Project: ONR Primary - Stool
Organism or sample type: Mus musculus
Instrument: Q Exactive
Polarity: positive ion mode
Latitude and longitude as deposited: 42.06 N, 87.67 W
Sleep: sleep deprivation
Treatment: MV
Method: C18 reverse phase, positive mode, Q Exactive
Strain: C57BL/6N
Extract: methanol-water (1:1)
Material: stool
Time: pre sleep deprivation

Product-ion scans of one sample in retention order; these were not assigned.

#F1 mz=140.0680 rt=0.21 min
57.935 / 20; 67.935 / 36; 70.942 / 16; 72.937 / 19; 74.097 / 718
80.945 / 161; 82.014 / 123; 98.956 / 53; 100.024 / 598; 114.089 / 71
115.970 / 23; 116.966 / 748; 117.966 / 49; 118.035 / 187; 140.068 / 999

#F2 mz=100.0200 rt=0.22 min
58.998 / 645; 59.999 / 38; 77.008 / 534; 78.009 / 29; 82.014 / 999
83.014 / 42; 95.019 / 94

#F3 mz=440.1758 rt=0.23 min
230.969 / 30; 246.946 / 35; 256.930 / 261; 257.932 / 76; 258.963 / 71
274.941 / 385; 275.941 / 85; 288.959 / 68; 302.933 / 29; 316.953 / 256
326.937 / 79; 344.949 / 999; 361.927 / 63; 362.960 / 77; 370.911 / 96
371.913 / 36; 388.921 / 350; 389.923 / 171

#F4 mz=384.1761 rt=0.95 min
58.985 / 42; 70.065 / 104; 72.081 / 54; 84.081 / 389; 91.036 / 52
95.060 / 52; 110.071 / 133; 229.191 / 56; 254.117 / 51; 302.150 / 98
320.160 / 287; 338.171 / 778; 367.180 / 64; 380.236 / 72; 384.174 / 999

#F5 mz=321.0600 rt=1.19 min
72.081 / 22; 84.081 / 138; 85.084 / 35; 120.080 / 23; 130.086 / 41
131.090 / 32; 159.028 / 999; 232.206 / 21; 275.186 / 92; 321.063 / 36

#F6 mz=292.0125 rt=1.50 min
70.066 / 29; 84.081 / 26; 130.087 / 31; 188.070 / 211; 205.099 / 59
220.029 / 113; 236.024 / 103; 238.039 / 65; 264.018 / 282; 282.028 / 999
285.956 / 26

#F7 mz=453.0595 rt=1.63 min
162.055 / 55; 220.028 / 58; 236.023 / 56; 238.038 / 200; 246.008 / 73
256.049 / 138; 264.018 / 999; 265.021 / 31; 282.028 / 997; 283.031 / 69
453.060 / 327

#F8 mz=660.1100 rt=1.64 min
100.987 / 69; 219.978 / 60; 238.040 / 63; 254.792 / 68; 264.018 / 799
282.028 / 867; 375.093 / 71; 397.906 / 75; 453.060 / 999; 530.073 / 77
560.780 / 65; 575.134 / 69

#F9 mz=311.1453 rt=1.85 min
69.070 / 27; 70.065 / 40; 84.081 / 104; 107.049 / 40; 110.071 / 45
120.081 / 35; 251.069 / 43; 311.145 / 999

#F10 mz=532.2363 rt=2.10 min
69.100 / 18; 72.081 / 26; 84.081 / 20; 198.110 / 28; 229.069 / 40
246.270 / 19; 308.146 / 704; 309.145 / 31; 326.158 / 192; 358.305 / 25
532.236 / 999

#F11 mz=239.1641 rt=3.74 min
67.054 / 127; 71.086 / 145; 79.054 / 113; 95.085 / 218; 97.065 / 483
105.070 / 113; 109.101 / 179; 113.060 / 424; 119.085 / 187; 123.080 / 122
125.060 / 282; 127.112 / 280; 137.096 / 148; 161.133 / 189; 175.148 / 131
193.159 / 999; 221.154 / 841; 239.162 / 719

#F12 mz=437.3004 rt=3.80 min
81.070 / 59; 84.081 / 673; 86.097 / 57; 95.086 / 152; 107.086 / 68
109.101 / 60; 119.085 / 102; 121.101 / 58; 124.039 / 120; 130.086 / 171
133.102 / 63; 173.133 / 56; 290.212 / 198; 307.245 / 121; 308.220 / 117
392.281 / 64; 419.293 / 121; 437.304 / 999

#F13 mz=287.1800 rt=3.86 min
55.055 / 25; 81.070 / 32; 84.081 / 26; 130.065 / 30; 144.081 / 32
145.101 / 25; 168.081 / 55; 175.075 / 26; 200.143 / 57; 212.143 / 36
214.159 / 72; 215.154 / 30; 224.144 / 33; 226.159 / 56; 228.138 / 165
243.186 / 65; 270.149 / 999; 271.153 / 77

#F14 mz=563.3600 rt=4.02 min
70.065 / 113; 84.081 / 98; 86.096 / 62; 110.071 / 57; 133.086 / 69
240.987 / 65; 278.304 / 56; 279.110 / 52; 366.299 / 74; 524.869 / 65
563.359 / 999

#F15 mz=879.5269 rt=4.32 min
133.101 / 33; 159.117 / 29; 177.055 / 40; 199.148 / 28; 213.163 / 60
227.179 / 25; 241.195 / 28; 245.153 / 28; 337.253 / 44; 355.263 / 999
356.268 / 106; 373.274 / 498; 374.277 / 46

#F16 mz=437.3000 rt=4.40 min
81.070 / 488; 84.081 / 857; 93.070 / 365; 95.086 / 621; 105.070 / 421
107.085 / 425; 109.101 / 426; 119.085 / 440; 121.101 / 441; 133.101 / 430
135.117 / 266; 145.101 / 290; 147.117 / 307; 149.096 / 381; 157.101 / 273
159.117 / 459; 419.291 / 353; 437.305 / 999

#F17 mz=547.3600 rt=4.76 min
67.055 / 80; 70.065 / 107; 81.070 / 83; 83.086 / 64; 95.085 / 73
104.071 / 74; 107.086 / 146; 113.007 / 58; 147.044 / 84; 165.090 / 74
180.101 / 74; 297.267 / 63; 417.675 / 68; 529.345 / 85; 547.368 / 999

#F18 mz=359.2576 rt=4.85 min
81.070 / 696; 93.070 / 551; 95.085 / 881; 107.086 / 923; 109.102 / 464
119.086 / 483; 121.101 / 613; 133.102 / 447; 135.117 / 579; 145.101 / 624
147.117 / 566; 159.117 / 739; 161.133 / 409; 163.112 / 391; 335.189 / 714
336.192 / 490; 341.247 / 999; 359.261 / 822

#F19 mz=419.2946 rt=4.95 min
81.070 / 154; 95.085 / 205; 119.086 / 184; 131.086 / 192; 145.101 / 261
157.101 / 166; 159.117 / 170; 161.133 / 211; 173.133 / 385; 175.148 / 150
183.117 / 191; 185.132 / 462; 187.148 / 557; 199.148 / 250; 201.164 / 154
204.174 / 214; 233.153 / 157; 419.291 / 999

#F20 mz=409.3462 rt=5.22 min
81.070 / 795; 93.070 / 411; 95.086 / 997; 107.085 / 639; 109.101 / 828
119.085 / 648; 121.101 / 786; 123.117 / 492; 133.101 / 569; 135.117 / 575
145.101 / 500; 147.117 / 449; 159.117 / 414; 161.133 / 430; 175.148 / 486
177.164 / 962; 189.164 / 591; 409.350 / 999

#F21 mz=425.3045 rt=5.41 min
81.070 / 437; 95.085 / 745; 107.085 / 476; 109.101 / 462; 119.085 / 342
121.101 / 313; 133.101 / 431; 135.116 / 333; 147.117 / 317; 149.132 / 436
159.117 / 344; 161.133 / 402; 163.148 / 409; 173.132 / 448; 175.148 / 999
187.148 / 291; 189.164 / 784; 425.302 / 546

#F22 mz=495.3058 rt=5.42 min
67.055 / 53; 69.071 / 66; 71.086 / 36; 81.070 / 103; 93.070 / 74
95.086 / 69; 107.086 / 53; 119.086 / 96; 126.023 / 61; 133.101 / 61
135.118 / 58; 149.134 / 42; 161.133 / 54; 211.097 / 57; 333.731 / 47
367.217 / 49; 410.686 / 46; 495.306 / 999

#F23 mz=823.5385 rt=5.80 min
413.236 / 365; 429.229 / 157; 430.233 / 206; 431.245 / 679; 432.252 / 54
447.242 / 382; 448.245 / 475; 449.256 / 999; 450.260 / 123; 466.262 / 42
467.267 / 59; 608.402 / 39

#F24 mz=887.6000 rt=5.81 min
77.933 / 24; 170.864 / 21; 413.266 / 196; 414.270 / 207; 415.280 / 109
429.231 / 47; 447.148 / 24; 447.243 / 119; 451.321 / 21; 495.307 / 999
496.312 / 254; 497.314 / 36

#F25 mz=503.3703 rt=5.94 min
67.055 / 48; 69.070 / 51; 71.086 / 49; 81.070 / 101; 83.086 / 45
93.070 / 73; 95.085 / 81; 97.101 / 50; 107.086 / 50; 119.085 / 64
121.101 / 87; 125.096 / 67; 133.101 / 67; 135.116 / 43; 178.831 / 49
439.766 / 46; 467.312 / 56; 503.372 / 999

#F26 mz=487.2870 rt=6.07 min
55.012 / 42; 80.948 / 65; 81.070 / 83; 95.086 / 102; 107.086 / 70
109.101 / 69; 119.086 / 58; 121.101 / 61; 133.101 / 57; 135.117 / 78
147.118 / 61; 175.148 / 58; 264.266 / 68; 379.263 / 51; 388.841 / 58
411.944 / 56; 412.483 / 63; 487.281 / 999

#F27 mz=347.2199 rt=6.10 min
81.070 / 83; 93.070 / 55; 95.086 / 72; 107.086 / 53; 109.101 / 48
119.011 / 46; 123.044 / 57; 201.205 / 43; 310.186 / 52; 347.219 / 999

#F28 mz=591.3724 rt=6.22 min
71.086 / 14; 106.986 / 15; 115.037 / 27; 135.909 / 14; 277.089 / 684
278.093 / 25; 301.153 / 20; 328.121 / 14; 384.952 / 15; 448.776 / 15
499.324 / 305; 500.324 / 24; 591.371 / 999

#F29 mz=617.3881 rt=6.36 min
115.037 / 69; 140.068 / 134; 163.199 / 28; 277.089 / 897; 278.093 / 57
441.156 / 36; 525.341 / 170; 617.388 / 999

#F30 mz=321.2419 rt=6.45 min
69.070 / 82; 81.070 / 241; 95.086 / 291; 102.932 / 52; 105.070 / 77
107.086 / 55; 109.043 / 54; 109.066 / 63; 109.101 / 86; 123.080 / 95
123.117 / 66; 179.143 / 240; 205.052 / 56; 265.180 / 87; 274.115 / 55
299.151 / 90; 303.234 / 66; 321.240 / 999
